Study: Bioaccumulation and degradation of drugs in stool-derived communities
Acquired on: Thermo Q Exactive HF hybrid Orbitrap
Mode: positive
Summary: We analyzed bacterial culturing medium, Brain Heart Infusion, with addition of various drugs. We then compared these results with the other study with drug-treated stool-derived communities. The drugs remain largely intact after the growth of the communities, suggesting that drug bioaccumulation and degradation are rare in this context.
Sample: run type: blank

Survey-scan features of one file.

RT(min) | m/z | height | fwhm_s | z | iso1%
0.70 | 205.0859 | 8.0e4 | 2 | - | -
0.71 | 299.9127 | 4.8e5 | 7 | - | -
0.71 | 241.0019 | 1.3e5 | 4 | - | -
0.71 | 435.8193 | 1.1e5 | 5 | - | -
0.71 | 263.0577 | 1.1e5 | 5 | - | -
0.71 | 400.8222 | 9.6e4 | 3 | - | -
0.71 | 127.9677 | 7.7e4 | 6 | - | -
0.72 | 110.5221 | 7.2e5 | 8 | - | -
0.72 | 331.0774 | 2.0e5 | 4 | - | -
0.72 | 178.9750 | 1.2e5 | 5 | - | -
0.72 | 232.0267 | 1.1e5 | 7 | - | -
0.72 | 117.0659 | 7.8e4 | 4 | - | -
0.72 | 331.9152 | 3.0e5 | 2 | - | -
0.72 | 237.1962 | 2.0e5 | 5 | - | -
0.72 | 237.1697 | 1.2e5 | 43 | - | -
0.72 | 200.9723 | 1.1e5 | 9 | - | -
0.72 | 234.0973 | 1.1e5 | 8 | - | -
0.72 | 415.2118 | 9.9e4 | 13 | - | -
0.72 | 214.1483 | 9.1e4 | 4 | - | -
0.72 | 156.9908 | 7.6e4 | 3 | - | -
0.72 | 95.0495 | 7.4e4 | 5 | - | -
0.73 | 144.0656 | 6.7e4 | 3 | - | -
0.74 | 99.0141 | 3.1e5 | 8 | - | -
0.74 | 214.0333 | 1.2e5 | 5 | - | -
0.74 | 202.9751 | 1.1e5 | 5 | - | -
0.74 | 141.9654 | 1.0e5 | 6 | - | -
0.74 | 129.1024 | 8.4e4 | 10 | - | -
0.74 | 141.9282 | 8.4e4 | 11 | - | -
0.74 | 227.1281 | 7.5e4 | 5 | - | -
0.74 | 593.5981 | 7.1e4 | 3 | - | -
0.74 | 127.0867 | 9.7e4 | 3 | - | -
0.74 | 230.2478 | 8.8e4 | 3 | - | -
0.75 | 502.8821 | 4.6e5 | 7 | - | -
0.75 | 182.9416 | 2.5e5 | 6 | - | -
0.75 | 396.2931 | 1.3e5 | 3 | - | -
0.75 | 154.0862 | 1.2e5 | 3 | - | -
0.75 | 109.0763 | 1.1e5 | 12 | - | -
0.75 | 167.0817 | 1.1e5 | 5 | - | -
0.75 | 159.1492 | 8.5e4 | 7 | - | -
0.75 | 209.1535 | 8.5e4 | 8 | - | -
0.75 | 336.2018 | 8.2e4 | 5 | - | -
0.75 | 262.1649 | 7.7e4 | 5 | - | -
0.75 | 268.1041 | 7.4e4 | 8 | - | -
0.75 | 438.3788 | 5.5e4 | 4 | - | -
0.76 | 336.3110 | 1.0e5 | 20 | - | -
0.76 | 155.1180 | 7.5e4 | 7 | - | -
0.77 | 125.0822 | 1.8e5 | 13 | - | -
0.77 | 373.9257 | 1.7e5 | 2 | - | -
0.77 | 196.1805 | 1.6e5 | 13 | - | -
0.77 | 212.1182 | 1.3e5 | 19 | - | -
0.77 | 109.1015 | 1.1e5 | 11 | - | -
0.77 | 174.1279 | 9.9e4 | 24 | - | -
0.77 | 139.1117 | 9.8e4 | 7 | - | -
0.77 | 391.2845 | 9.7e4 | 3 | - | -
0.77 | 118.9430 | 7.3e4 | 3 | - | -
0.77 | 117.0742 | 7.3e4 | 8 | - | -
0.77 | 423.9780 | 3.3e5 | 7 | 1 | 37
0.77 | 269.0221 | 3.0e5 | 3 | - | -
0.77 | 307.0037 | 2.9e5 | 7 | - | -
0.77 | 227.9954 | 2.5e5 | 3 | - | -
0.77 | 316.0197 | 1.6e5 | 6 | - | -
0.77 | 201.9992 | 1.4e5 | 10 | - | -
0.77 | 237.0563 | 1.4e5 | 4 | - | -
0.77 | 320.0631 | 8.3e4 | 4 | - | -
0.77 | 224.9883 | 7.3e4 | 4 | - | -
0.78 | 183.0306 | 2.5e5 | 13 | - | -
0.78 | 541.0414 | 1.5e5 | 5 | - | -
0.78 | 452.9343 | 1.2e5 | 7 | - | -
0.78 | 503.8847 | 1.1e5 | 5 | - | -
0.79 | 130.1592 | 4.6e5 | 10 | - | -
0.79 | 402.9573 | 2.0e5 | 7 | - | -
0.79 | 214.1016 | 1.8e5 | 7 | - | -
0.79 | 290.2691 | 1.1e5 | 5 | - | -
0.79 | 566.0584 | 8.8e4 | 3 | - | -
0.79 | 105.0702 | 7.0e4 | 3 | - | -
0.79 | 182.9776 | 3.6e5 | 7 | - | -
0.79 | 464.1325 | 2.2e5 | 4 | - | -
0.79 | 279.0800 | 1.3e5 | 6 | - | -
0.79 | 206.1904 | 1.1e5 | 7 | - | -
0.79 | 121.0844 | 1.0e5 | 7 | - | -
0.79 | 140.9913 | 8.9e4 | 6 | - | -
0.79 | 168.1232 | 8.7e4 | 10 | - | -
0.79 | 591.0178 | 7.9e4 | 3 | - | -
0.79 | 234.0578 | 7.9e4 | 2 | - | -
0.79 | 334.1861 | 6.6e4 | 5 | - | -
0.80 | 285.0218 | 7.1e5 | 6 | 1 | 13
0.80 | 661.1153 | 5.0e5 | 3 | 1 | 33
0.80 | 142.9621 | 4.1e5 | 17 | - | -
0.80 | 445.0879 | 2.9e5 | 5 | - | -
0.80 | 99.0141 | 2.2e5 | 5 | - | -
0.80 | 260.1256 | 2.0e5 | 5 | - | -
0.80 | 223.0537 | 1.5e5 | 15 | - | -
0.80 | 385.0742 | 1.5e5 | 4 | - | -
0.80 | 196.1186 | 9.0e4 | 18 | - | -
0.80 | 159.1210 | 8.8e4 | 13 | - | -
0.80 | 89.0714 | 8.7e4 | 3 | - | -
0.80 | 216.1384 | 8.2e4 | 11 | - | -
0.80 | 362.2176 | 7.1e4 | 2 | - | -
0.81 | 298.0534 | 8.3e5 | 6 | 1 | 13
0.81 | 450.0660 | 6.8e5 | 3 | 2 | 33
